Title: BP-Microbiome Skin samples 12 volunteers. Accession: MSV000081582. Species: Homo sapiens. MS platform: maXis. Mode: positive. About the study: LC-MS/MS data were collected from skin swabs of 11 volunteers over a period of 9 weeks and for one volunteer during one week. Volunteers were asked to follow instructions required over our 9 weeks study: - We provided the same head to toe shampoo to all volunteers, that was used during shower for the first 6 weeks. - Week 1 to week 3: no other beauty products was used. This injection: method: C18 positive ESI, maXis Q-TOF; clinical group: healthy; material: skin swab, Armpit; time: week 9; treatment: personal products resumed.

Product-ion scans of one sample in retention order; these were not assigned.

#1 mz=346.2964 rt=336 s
104.0682:43 122.0797:33 163.0731:35 178.1291:38 191.1826:47 242.9444:36 291.2236:16 299.1850:31 306.2684:29 309.2431:41 313.1989:23 319.1159:38 327.2135:36 329.2484:42 330.3205:36 346.2981:100

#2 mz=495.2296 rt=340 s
135.9706:40 140.0692:33 166.1001:27 180.0950:22 210.0822:24 223.1294:18 288.9244:23 289.1745:22 294.8611:22 299.1846:28 356.2224:23 361.2186:20 374.2208:23 389.9926:27 414.2790:37 428.8331:29 435.2182:24 444.8116:22 461.3258:27 479.9117:17 493.2374:14 495.2315:100

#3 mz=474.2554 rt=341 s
135.1120:37 177.1301:69 189.9091:69 199.0235:85 257.2148:65 263.1758:90 283.1752:49 283.2220:99 285.8901:79 305.2808:86 319.2114:82 343.1417:72 350.1032:62 357.2512:59 379.0471:61 431.1993:44 432.1203:62 432.1671:49 439.3030:100 443.2032:38 459.2829:59 472.3123:85

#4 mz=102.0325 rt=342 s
81.5214:49 88.0233:100 90.5225:64 90.5669:23 99.5334:100

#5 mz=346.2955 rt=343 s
90.0493:30 104.0687:28 104.0870:42 121.0997:35 152.0577:35 161.1342:24 165.1254:29 171.1752:29 193.1196:26 194.9028:42 217.0836:33 225.2218:46 271.2104:100 274.2383:4 278.8948:25 291.1148:32 298.0579:33 310.2469:22 314.0647:12 344.1293:19 346.2926:91

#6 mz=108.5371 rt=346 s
86.8005:5 97.5116:66 98.5118:100

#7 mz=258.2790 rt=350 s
106.0350:20 114.1538:2 119.0847:23 123.1141:22 167.1035:25 183.1788:17 217.0427:13 221.1964:18 237.1265:2 240.1298:10 240.1544:16 240.2284:7 258.2822:100

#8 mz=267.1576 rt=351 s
74.9312:54 115.0711:15 115.1095:50 123.1142:47 127.1344:44 151.1424:27 153.0916:50 201.8774:12 203.1788:38 249.2059:45 250.9349:38 251.2012:100 255.1152:53

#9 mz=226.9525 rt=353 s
90.9780:100 109.1050:36 161.9732:30 167.1498:43 196.0898:5 209.1528:34 211.0979:38

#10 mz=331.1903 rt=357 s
91.0500:44 95.0848:50 110.9420:5 118.0824:47 130.0559:36 131.0394:18 149.0612:38 150.0568:40 155.1399:38 179.1467:47 217.1686:61 223.0939:29 225.0668:57 232.9968:45 251.1805:15 253.2136:50 296.2009:46 310.1771:5 313.1777:20 313.2445:39 331.1912:100

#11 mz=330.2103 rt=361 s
98.0875:46 105.0342:64 109.1027:40 113.9266:60 124.0864:62 129.8428:5 135.0149:52 135.1166:12 149.0598:100 149.0939:65 149.1449:24 149.1910:12 195.1414:47 217.1977:73 219.8866:5 249.2558:33 253.2038:40 290.8874:53 293.1566:33 295.2400:40 313.1902:61 315.1258:27

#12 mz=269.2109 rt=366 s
115.0732:23 117.0864:32 137.0507:4 139.1110:40 149.1352:20 183.1330:30 201.0224:14 201.0901:34 208.1275:31 214.9158:33 217.1480:4 232.9846:18 241.2585:14 251.1300:28 251.2030:38 269.2080:100
